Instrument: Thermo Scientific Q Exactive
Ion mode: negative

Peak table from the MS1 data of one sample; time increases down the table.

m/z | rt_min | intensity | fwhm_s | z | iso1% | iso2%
532.954 | 17.23 | 2.0e5 | 14 | - | - | -
491.953 | 17.23 | 1.9e5 | 6 | - | - | -
884.898 | 17.23 | 1.4e5 | 4 | - | - | -
370.981 | 17.23 | 1.3e5 | 8 | - | - | -
365.964 | 17.23 | 1.2e5 | 7 | - | - | -
507.927 | 17.23 | 1.1e5 | 5 | - | - | -
442.964 | 17.24 | 2.9e5 | 12 | - | - | -
528.932 | 17.24 | 2.4e5 | 10 | - | - | -
860.937 | 17.24 | 2.1e5 | 9 | - | - | -
246.857 | 17.24 | 1.7e5 | 13 | - | - | -
101.010 | 17.24 | 1.4e5 | 12 | - | - | -
802.896 | 17.24 | 1.3e5 | 9 | - | - | -
533.949 | 17.24 | 1.3e5 | 3 | - | - | -
98.975 | 17.24 | 2.9e5 | 11 | - | - | -
427.965 | 17.24 | 2.3e5 | 12 | - | - | -
852.950 | 17.24 | 1.5e5 | 4 | - | - | -
646.878 | 17.24 | 1.3e5 | 8 | - | - | -
74.024 | 17.24 | 1.3e5 | 3 | - | - | -
577.920 | 17.24 | 1.1e5 | 4 | - | - | -
778.936 | 17.25 | 3.3e5 | 11 | - | - | -
495.946 | 17.25 | 2.4e5 | 8 | - | - | -
756.953 | 17.25 | 2.1e5 | 8 | - | - | -
591.971 | 17.25 | 1.9e5 | 15 | - | - | -
283.961 | 17.25 | 1.7e5 | 12 | - | - | -
487.931 | 17.25 | 1.4e5 | 11 | - | - | -
328.793 | 17.25 | 1.4e5 | 8 | - | - | -
328.000 | 17.25 | 1.3e5 | 7 | - | - | -
308.031 | 17.25 | 1.3e5 | 4 | - | - | -
548.928 | 17.25 | 1.1e5 | 4 | - | - | -
185.076 | 17.25 | 1.1e5 | 5 | - | - | -
900.929 | 17.25 | 1.0e5 | 3 | - | - | -
745.920 | 17.25 | 6.1e4 | 3 | - | - | -
712.963 | 17.26 | 3.9e5 | 16 | - | - | -
573.956 | 17.26 | 2.7e5 | 7 | - | - | -
602.977 | 17.26 | 2.5e5 | 14 | - | - | -
121.014 | 17.26 | 2.0e5 | 9 | - | - | -
662.909 | 17.26 | 1.7e5 | 18 | - | - | -
264.008 | 17.26 | 1.6e5 | 6 | - | - | -
522.954 | 17.26 | 1.5e5 | 6 | - | - | -
483.937 | 17.26 | 1.5e5 | 9 | - | - | -
475.950 | 17.27 | 4.1e5 | 9 | - | - | -
386.784 | 17.27 | 4.1e5 | 6 | - | - | -
120.016 | 17.27 | 3.3e5 | 15 | - | - | -
553.960 | 17.27 | 3.2e5 | 10 | - | - | -
565.940 | 17.27 | 2.6e5 | 11 | - | - | -
512.958 | 17.27 | 2.2e5 | 13 | - | - | -
630.931 | 17.27 | 1.9e5 | 8 | - | - | -
577.976 | 17.27 | 1.6e5 | 5 | - | - | -
478.975 | 17.28 | 2.5e5 | 20 | - | - | -
265.075 | 17.28 | 2.2e5 | 7 | - | - | -
128.005 | 17.29 | 4.0e5 | 22 | - | - | -
533.986 | 17.29 | 3.1e5 | 11 | - | - | -
794.966 | 17.29 | 2.6e5 | 9 | - | - | -
517.955 | 17.29 | 2.2e5 | 17 | - | - | -
650.989 | 17.29 | 1.9e5 | 8 | - | - | -
893.952 | 17.29 | 1.7e5 | 7 | - | - | -
484.467 | 17.29 | 1.7e5 | 5 | - | - | -
505.973 | 17.29 | 1.7e5 | 5 | - | - | -
151.061 | 17.29 | 1.6e5 | 13 | - | - | -
221.031 | 17.29 | 1.5e5 | 5 | - | - | -
640.457 | 17.30 | 4.0e5 | 16 | - | - | -
181.087 | 17.30 | 3.3e5 | 5 | - | - | -
99.038 | 17.30 | 3.1e5 | 9 | - | - | -
688.945 | 17.30 | 3.0e5 | 14 | - | - | -
569.934 | 17.30 | 2.9e5 | 10 | - | - | -
587.976 | 17.30 | 2.6e5 | 2 | - | - | -
213.086 | 17.30 | 2.5e5 | 13 | - | - | -
263.149 | 17.30 | 2.4e5 | 9 | - | - | -
130.060 | 17.30 | 2.4e5 | 20 | - | - | -
942.940 | 17.30 | 2.3e5 | 7 | - | - | -
682.937 | 17.30 | 2.2e5 | 7 | - | - | -
396.972 | 17.30 | 1.9e5 | 8 | - | - | -
464.471 | 17.30 | 1.8e5 | 8 | - | - | -
741.982 | 17.30 | 1.8e5 | 4 | - | - | -
236.065 | 17.30 | 1.7e5 | 19 | - | - | -
247.106 | 17.30 | 1.6e5 | 7 | - | - | -
245.997 | 17.30 | 1.5e5 | 11 | - | - | -
411.254 | 17.30 | 1.3e5 | 6 | - | - | -
329.176 | 17.30 | 1.1e5 | 4 | - | - | -
577.949 | 17.31 | 4.0e5 | 16 | - | - | -
610.936 | 17.31 | 3.4e5 | 12 | - | - | -
655.959 | 17.31 | 3.1e5 | 12 | - | - | -
568.010 | 17.31 | 2.6e5 | 8 | - | - | -
412.967 | 17.31 | 2.6e5 | 5 | - | - | -
595.992 | 17.31 | 2.1e5 | 10 | - | - | -
197.049 | 17.31 | 1.9e5 | 5 | - | - | -
137.028 | 17.31 | 1.4e5 | 8 | - | - | -
74.024 | 17.31 | 1.3e5 | 5 | - | - | -
525.468 | 17.32 | 2.8e5 | 14 | - | - | -
541.965 | 17.32 | 1.8e5 | 6 | - | - | -
362.988 | 17.32 | 1.4e5 | 3 | - | - | -
447.968 | 17.32 | 7.8e4 | 4 | - | - | -
106.041 | 17.33 | 4.3e5 | 15 | - | - | -
561.975 | 17.33 | 2.9e5 | 6 | - | - | -
918.979 | 17.33 | 2.6e5 | 11 | - | - | -
118.041 | 17.33 | 2.0e5 | 6 | - | - | -
510.016 | 17.33 | 1.9e5 | 6 | - | - | -
435.952 | 17.33 | 1.9e5 | 13 | - | - | -
744.912 | 17.33 | 1.8e5 | 16 | - | - | -
600.934 | 17.33 | 1.6e5 | 13 | - | - | -
751.983 | 17.33 | 1.5e5 | 2 | - | - | -
545.480 | 17.33 | 7.2e4 | 5 | - | - | -
536.948 | 17.34 | 3.4e5 | 5 | - | - | -
180.931 | 17.34 | 3.2e5 | 20 | - | - | -
734.441 | 17.34 | 1.9e5 | 11 | - | - | -
590.941 | 17.34 | 1.5e5 | 8 | - | - | -
614.958 | 17.35 | 3.3e5 | 9 | - | - | -
729.947 | 17.35 | 3.1e5 | 12 | - | - | -
623.969 | 17.35 | 2.1e5 | 4 | - | - | -
755.977 | 17.35 | 1.7e5 | 8 | - | - | -
636.019 | 17.35 | 1.7e5 | 10 | - | - | -
909.924 | 17.35 | 8.4e4 | 3 | - | - | -
144.975 | 17.36 | 1.9e5 | 6 | - | - | -
693.440 | 17.36 | 1.8e5 | 7 | - | - | -
248.997 | 17.36 | 1.8e5 | 8 | - | - | -
118.969 | 17.36 | 1.8e5 | 10 | - | - | -
730.446 | 17.36 | 1.3e5 | 8 | - | - | -
603.973 | 17.37 | 3.4e5 | 6 | - | - | -
816.443 | 17.37 | 2.8e5 | 3 | - | - | -
826.915 | 17.37 | 2.0e5 | 11 | - | - | -
566.471 | 17.38 | 4.2e5 | 6 | - | - | -
469.350 | 17.38 | 3.0e5 | 4 | - | - | -
838.957 | 17.38 | 2.4e5 | 3 | - | - | -
905.007 | 17.38 | 2.3e5 | 4 | - | - | -
643.978 | 17.38 | 2.3e5 | 8 | - | - | -
166.994 | 17.38 | 2.0e5 | 6 | - | - | -
430.983 | 17.38 | 2.0e5 | 6 | - | - | -
248.986 | 17.38 | 2.0e5 | 7 | - | - | -
811.978 | 17.38 | 1.7e5 | 6 | - | - | -
157.087 | 17.38 | 1.4e5 | 7 | - | - | -
428.014 | 17.38 | 3.2e5 | 4 | - | - | -
742.958 | 17.38 | 3.1e5 | 16 | - | - | -
573.956 | 17.38 | 3.1e5 | 4 | - | - | -
262.876 | 17.38 | 2.7e5 | 27 | - | - | -
390.001 | 17.38 | 2.5e5 | 4 | - | - | -
799.968 | 17.38 | 2.5e5 | 7 | - | - | -
546.962 | 17.38 | 2.4e5 | 7 | - | - | -
607.973 | 17.38 | 2.2e5 | 7 | - | - | -
934.952 | 17.38 | 2.1e5 | 3 | - | - | -
331.000 | 17.39 | 3.6e5 | 26 | - | - | -
664.984 | 17.39 | 3.5e5 | 20 | 2 | 57 | -
804.951 | 17.39 | 3.0e5 | 7 | - | - | -
759.468 | 17.39 | 2.4e5 | 6 | - | - | -
823.984 | 17.39 | 2.0e5 | 3 | - | - | -
510.973 | 17.39 | 1.8e5 | 7 | - | - | -
410.721 | 17.39 | 1.6e5 | 12 | - | - | -
374.014 | 17.39 | 1.6e5 | 13 | - | - | -
714.955 | 17.40 | 3.3e5 | 6 | - | - | -
330.989 | 17.40 | 3.1e5 | 19 | - | - | -
782.957 | 17.40 | 2.6e5 | 7 | - | - | -
696.961 | 17.40 | 2.5e5 | 3 | 1 | 69 | -
764.940 | 17.40 | 2.1e5 | 3 | - | - | -
209.999 | 17.40 | 1.9e5 | 3 | - | - | -
510.016 | 17.40 | 1.5e5 | 3 | - | - | -
226.027 | 17.40 | 1.4e5 | 4 | - | - | -
505.473 | 17.41 | 4.0e5 | 23 | - | - | -
599.456 | 17.41 | 3.7e5 | 4 | - | - | -
537.016 | 17.41 | 3.3e5 | 16 | - | - | -
511.026 | 17.41 | 2.6e5 | 9 | - | - | -
120.020 | 17.41 | 2.4e5 | 4 | - | - | -
833.985 | 17.41 | 2.2e5 | 4 | - | - | -
563.956 | 17.41 | 2.2e5 | 5 | - | - | -
180.038 | 17.41 | 1.9e5 | 13 | - | - | -
171.139 | 17.41 | 1.9e5 | 3 | - | - | -
340.990 | 17.41 | 1.9e5 | 10 | - | - | -
642.981 | 17.41 | 1.7e5 | 10 | - | - | -
604.474 | 17.41 | 9.1e4 | 5 | - | - | -
225.027 | 17.42 | 2.6e5 | 16 | - | - | -
587.963 | 17.42 | 2.6e5 | 5 | - | - | -
770.948 | 17.42 | 2.4e5 | 6 | - | - | -
447.967 | 17.42 | 1.6e5 | 4 | - | - | -
956.988 | 17.42 | 1.6e5 | 5 | - | - | -
283.961 | 17.42 | 9.2e4 | 3 | - | - | -
616.997 | 17.43 | 4.4e5 | 13 | - | - | -
607.472 | 17.43 | 4.2e5 | 17 | - | - | -
648.474 | 17.43 | 3.9e5 | 17 | - | - | -
758.968 | 17.43 | 3.4e5 | 6 | - | - | -
566.972 | 17.43 | 3.3e5 | 2 | - | - | -
827.923 | 17.43 | 2.2e5 | 5 | - | - | -
545.480 | 17.43 | 2.1e5 | 5 | - | - | -
135.045 | 17.43 | 1.0e5 | 5 | - | - | -
669.980 | 17.44 | 3.8e5 | 11 | - | - | -
615.954 | 17.44 | 2.4e5 | 8 | - | - | -
619.453 | 17.44 | 2.3e5 | 3 | - | - | -
968.968 | 17.44 | 2.0e5 | 3 | - | - | -
426.736 | 17.44 | 1.9e5 | 18 | - | - | -
824.961 | 17.44 | 1.7e5 | 10 | - | - | -
551.975 | 17.45 | 2.2e5 | 16 | - | - | -
469.357 | 17.46 | 4.4e5 | 3 | - | - | -
345.223 | 17.46 | 2.9e5 | 10 | - | - | -
541.965 | 17.46 | 2.3e5 | 4 | - | - | -
365.964 | 17.47 | 2.0e5 | 7 | - | - | -
471.985 | 17.48 | 4.1e5 | 13 | - | - | -
857.445 | 17.48 | 3.6e5 | 8 | - | - | -
756.040 | 17.48 | 3.4e5 | 4 | - | - | -
811.978 | 17.48 | 3.1e5 | 5 | - | - | -
619.020 | 17.48 | 2.9e5 | 7 | - | - | -
775.443 | 17.48 | 2.5e5 | 11 | - | - | -
945.008 | 17.48 | 2.5e5 | 5 | - | - | -
942.941 | 17.48 | 2.4e5 | 4 | - | - | -
575.986 | 17.48 | 2.4e5 | 7 | - | - | -
722.949 | 17.48 | 2.4e5 | 14 | - | - | -
962.049 | 17.48 | 2.3e5 | 10 | - | - | -
787.988 | 17.48 | 2.2e5 | 7 | - | - | -
140.009 | 17.48 | 2.1e5 | 4 | - | - | -
570.987 | 17.48 | 9.9e4 | 4 | - | - | -
691.185 | 17.48 | 8.5e4 | 4 | - | - | -
927.468 | 17.49 | 4.2e5 | 8 | - | - | -
966.959 | 17.49 | 3.9e5 | 17 | - | - | -
868.925 | 17.49 | 3.9e5 | 6 | - | - | -
770.976 | 17.49 | 3.8e5 | 8 | - | - | -
224.015 | 17.49 | 3.8e5 | 31 | - | - | -
554.015 | 17.49 | 3.6e5 | 16 | - | - | -
562.971 | 17.49 | 2.7e5 | 8 | - | - | -
98.975 | 17.49 | 2.6e5 | 13 | - | - | -
82.003 | 17.49 | 2.6e5 | 6 | - | - | -
550.622 | 17.49 | 2.5e5 | 4 | - | - | -
980.450 | 17.49 | 2.5e5 | 6 | - | - | -
816.442 | 17.49 | 2.4e5 | 6 | - | - | -
674.980 | 17.49 | 2.3e5 | 6 | - | - | -
672.943 | 17.49 | 2.1e5 | 3 | - | - | -
510.016 | 17.49 | 1.6e5 | 9 | - | - | -
213.086 | 17.49 | 1.5e5 | 7 | - | - | -
574.552 | 17.49 | 9.4e4 | 6 | - | - | -
741.005 | 17.50 | 4.0e5 | 15 | - | - | -
891.024 | 17.50 | 4.0e5 | 8 | 2 | 82 | -
730.476 | 17.50 | 3.5e5 | 6 | - | - | -
604.515 | 17.50 | 3.4e5 | 7 | - | - | -
710.968 | 17.50 | 2.9e5 | 7 | - | - | -
181.088 | 17.50 | 2.6e5 | 8 | - | - | -
985.508 | 17.50 | 2.0e5 | 5 | - | - | -
422.968 | 17.50 | 2.0e5 | 5 | - | - | -
129.092 | 17.50 | 1.9e5 | 7 | - | - | -
427.301 | 17.50 | 1.6e5 | 16 | - | - | -
944.006 | 17.51 | 4.2e5 | 11 | - | - | -
692.939 | 17.51 | 4.0e5 | 15 | - | - | -
546.975 | 17.51 | 3.9e5 | 4 | - | - | -
838.043 | 17.51 | 3.9e5 | 4 | - | - | -
561.974 | 17.51 | 3.3e5 | 3 | - | - | -
942.998 | 17.51 | 2.8e5 | 8 | - | - | -
746.987 | 17.51 | 2.8e5 | 7 | - | - | -
563.013 | 17.51 | 2.7e5 | 9 | - | - | -
823.958 | 17.51 | 2.7e5 | 11 | - | - | -
389.005 | 17.51 | 2.7e5 | 11 | - | - | -
664.970 | 17.51 | 2.3e5 | 3 | - | - | -
905.985 | 17.51 | 1.6e5 | 4 | - | - | -
932.527 | 17.51 | 1.0e5 | 4 | - | - | -
915.486 | 17.52 | 4.0e5 | 8 | - | - | -
717.018 | 17.52 | 3.8e5 | 6 | - | - | -
979.949 | 17.52 | 3.0e5 | 8 | - | - | -
124.002 | 17.52 | 2.8e5 | 11 | - | - | -
897.496 | 17.52 | 2.4e5 | 13 | - | - | -
920.046 | 17.52 | 2.1e5 | 4 | - | - | -
673.028 | 17.52 | 4.1e5 | 17 | - | - | -
582.981 | 17.52 | 3.3e5 | 7 | - | - | -
344.809 | 17.52 | 3.3e5 | 10 | - | - | -
932.025 | 17.52 | 2.9e5 | 3 | - | - | -
480.968 | 17.52 | 1.9e5 | 6 | - | - | -
996.988 | 17.52 | 1.8e5 | 3 | - | - | -
838.544 | 17.52 | 1.7e5 | 4 | - | - | -
809.523 | 17.53 | 4.3e5 | 6 | - | - | -
636.018 | 17.53 | 3.1e5 | 4 | - | - | -
140.009 | 17.53 | 2.3e5 | 3 | - | - | -
715.982 | 17.53 | 2.3e5 | 10 | - | - | -
546.962 | 17.53 | 2.2e5 | 7 | - | - | -
203.033 | 17.53 | 1.9e5 | 26 | - | - | -
374.006 | 17.53 | 1.0e5 | 6 | - | - | -
633.544 | 17.53 | 8.9e4 | 3 | - | - | -
265.017 | 17.54 | 4.3e5 | 24 | - | - | -
710.982 | 17.54 | 4.3e5 | 6 | - | - | -
686.519 | 17.54 | 4.2e5 | 11 | - | - | -
669.966 | 17.54 | 4.1e5 | 4 | - | - | -
950.927 | 17.54 | 3.9e5 | 17 | - | - | -
956.487 | 17.54 | 3.9e5 | 7 | - | - | -
850.524 | 17.54 | 3.6e5 | 9 | - | - | -
717.993 | 17.54 | 3.4e5 | 3 | - | - | -
345.220 | 17.54 | 3.3e5 | 11 | - | - | -
692.974 | 17.54 | 3.2e5 | 9 | - | - | -
751.983 | 17.54 | 3.2e5 | 7 | - | - | -
769.023 | 17.54 | 2.7e5 | 6 | - | - | -
644.974 | 17.54 | 2.7e5 | 8 | - | - | -
551.444 | 17.54 | 2.7e5 | 7 | - | - | -
510.973 | 17.54 | 2.2e5 | 4 | - | - | -
685.976 | 17.54 | 2.1e5 | 12 | - | - | -
521.969 | 17.54 | 2.0e5 | 6 | - | - | -
396.971 | 17.54 | 1.8e5 | 12 | - | - | -
616.984 | 17.54 | 1.3e5 | 4 | - | - | -
903.506 | 17.55 | 3.4e5 | 9 | - | - | -
595.993 | 17.55 | 2.4e5 | 5 | - | - | -
560.978 | 17.55 | 2.3e5 | 4 | - | - | -
722.963 | 17.55 | 2.3e5 | 7 | - | - | -
726.977 | 17.55 | 1.9e5 | 3 | - | - | -
140.839 | 17.55 | 1.6e5 | 7 | - | - | -
701.024 | 17.55 | 1.6e5 | 3 | - | - | -
764.450 | 17.55 | 1.5e5 | 4 | - | - | -
968.468 | 17.56 | 4.3e5 | 7 | - | - | -
342.979 | 17.56 | 4.1e5 | 35 | - | - | -
705.985 | 17.56 | 3.6e5 | 8 | - | - | -
717.966 | 17.56 | 3.3e5 | 4 | - | - | -
582.968 | 17.56 | 3.3e5 | 13 | - | - | -
330.989 | 17.56 | 3.2e5 | 7 | - | - | -
659.979 | 17.56 | 2.6e5 | 5 | - | - | -
628.966 | 17.56 | 2.6e5 | 4 | - | - | -
541.965 | 17.56 | 2.5e5 | 3 | - | - | -
550.616 | 17.56 | 2.5e5 | 7 | - | - | -
968.967 | 17.56 | 2.5e5 | 5 | - | - | -
813.015 | 17.56 | 2.5e5 | 6 | - | - | -
180.041 | 17.56 | 1.8e5 | 6 | - | - | -
647.944 | 17.56 | 1.8e5 | 4 | - | - | -
610.935 | 17.57 | 3.7e5 | 7 | - | - | -
493.492 | 17.57 | 2.7e5 | 8 | - | - | -
322.000 | 17.57 | 2.4e5 | 3 | - | - | -
824.961 | 17.57 | 2.3e5 | 6 | - | - | -
118.969 | 17.57 | 2.3e5 | 6 | - | - | -
413.003 | 17.57 | 2.2e5 | 9 | - | - | -
624.483 | 17.57 | 2.2e5 | 4 | - | - | -
811.949 | 17.57 | 2.1e5 | 4 | - | - | -
602.977 | 17.57 | 1.8e5 | 6 | - | - | -
827.922 | 17.57 | 1.3e5 | 3 | - | - | -
594.961 | 17.58 | 4.2e5 | 6 | - | - | -
577.949 | 17.58 | 4.2e5 | 6 | - | - | -
918.978 | 17.58 | 2.8e5 | 4 | - | - | -
120.016 | 17.58 | 2.4e5 | 7 | - | - | -
225.994 | 17.58 | 2.1e5 | 6 | - | - | -
741.982 | 17.58 | 1.8e5 | 6 | - | - | -
484.467 | 17.58 | 1.8e5 | 3 | - | - | -
487.001 | 17.58 | 1.5e5 | 3 | - | - | -
744.911 | 17.59 | 2.7e5 | 4 | - | - | -
574.953 | 17.59 | 2.6e5 | 4 | - | - | -
512.958 | 17.59 | 2.4e5 | 3 | - | - | -
362.988 | 17.59 | 1.4e5 | 4 | - | - | -
171.027 | 17.59 | 1.3e5 | 8 | - | - | -
141.047 | 17.59 | 1.1e5 | 7 | - | - | -
651.937 | 17.60 | 4.3e5 | 3 | - | - | -
183.013 | 17.60 | 3.1e5 | 10 | - | - | -
688.945 | 17.60 | 2.6e5 | 3 | - | - | -
696.932 | 17.60 | 2.6e5 | 4 | - | - | -
82.003 | 17.60 | 2.2e5 | 6 | - | - | -
166.994 | 17.60 | 1.7e5 | 13 | - | - | -
674.951 | 17.60 | 1.4e5 | 6 | - | - | -
141.053 | 17.60 | 1.2e5 | 4 | - | - | -
239.997 | 17.60 | 1.2e5 | 2 | - | - | -
410.720 | 17.60 | 1.1e5 | 11 | - | - | -
548.957 | 17.61 | 4.2e5 | 5 | - | - | -
475.950 | 17.61 | 4.0e5 | 4 | - | - | -
346.011 | 17.61 | 3.1e5 | 4 | - | - | -
630.960 | 17.61 | 3.0e5 | 4 | - | - | -
569.934 | 17.61 | 3.0e5 | 4 | - | - | -
536.948 | 17.61 | 3.0e5 | 4 | - | - | -
495.946 | 17.61 | 2.6e5 | 5 | - | - | -
614.929 | 17.61 | 2.5e5 | 4 | - | - | -
493.985 | 17.61 | 2.5e5 | 4 | - | - | -
412.967 | 17.61 | 2.4e5 | 7 | - | - | -
227.005 | 17.61 | 2.4e5 | 2 | - | - | -
778.935 | 17.61 | 2.2e5 | 7 | - | - | -
410.003 | 17.61 | 2.2e5 | 16 | - | - | -
662.908 | 17.61 | 2.1e5 | 4 | - | - | -
606.941 | 17.61 | 2.0e5 | 4 | - | - | -
660.955 | 17.61 | 1.9e5 | 6 | - | - | -
826.914 | 17.61 | 1.8e5 | 3 | - | - | -
630.932 | 17.61 | 1.8e5 | 2 | - | - | -
509.968 | 17.61 | 1.8e5 | 3 | - | - | -
764.939 | 17.61 | 1.5e5 | 3 | - | - | -
590.940 | 17.61 | 1.4e5 | 2 | - | - | -
264.008 | 17.61 | 1.4e5 | 7 | - | - | -
361.993 | 17.61 | 1.1e5 | 6 | - | - | -
328.000 | 17.61 | 1.1e5 | 4 | - | - | -
466.954 | 17.62 | 3.7e5 | 5 | - | - | -
532.925 | 17.62 | 3.6e5 | 5 | - | - | -
528.932 | 17.62 | 2.2e5 | 4 | - | - | -
646.877 | 17.62 | 1.7e5 | 4 | - | - | -
353.949 | 17.62 | 1.6e5 | 6 | - | - | -
524.939 | 17.62 | 1.5e5 | 4 | - | - | -
446.929 | 17.62 | 1.5e5 | 3 | - | - | -
548.928 | 17.62 | 1.3e5 | 3 | - | - | -
654.921 | 17.62 | 1.2e5 | 2 | - | - | -
261.979 | 17.62 | 1.2e5 | 13 | - | - | -
155.032 | 17.62 | 1.1e5 | 2 | - | - | -
552.928 | 17.62 | 1.1e5 | 6 | - | - | -
411.253 | 17.62 | 1.1e5 | 6 | - | - | -
638.890 | 17.62 | 1.0e5 | 3 | - | - | -
196.994 | 17.63 | 4.1e5 | 3 | - | - | -
99.038 | 17.63 | 2.9e5 | 15 | - | - | -
580.906 | 17.63 | 2.4e5 | 4 | - | - | -
487.930 | 17.63 | 1.6e5 | 3 | - | - | -
380.935 | 17.63 | 1.6e5 | 8 | - | - | -
682.937 | 17.63 | 1.1e5 | 4 | - | - | -
600.934 | 17.64 | 1.6e5 | 3 | - | - | -
245.997 | 17.64 | 1.4e5 | 7 | - | - | -
232.925 | 17.64 | 1.3e5 | 4 | - | - | -
451.975 | 17.64 | 1.3e5 | 5 | - | - | -
369.972 | 17.64 | 1.1e5 | 6 | - | - | -
173.957 | 17.64 | 9.5e4 | 3 | - | - | -
174.955 | 17.64 | 9.2e4 | 3 | - | - | -
572.918 | 17.64 | 9.0e4 | 5 | - | - | -
302.948 | 17.65 | 4.4e5 | 7 | - | - | -
540.912 | 17.65 | 4.3e5 | 5 | - | - | -
101.981 | 17.65 | 4.2e5 | 2 | - | - | -
384.951 | 17.65 | 3.5e5 | 6 | - | - | -
180.932 | 17.65 | 2.7e5 | 8 | - | - | -
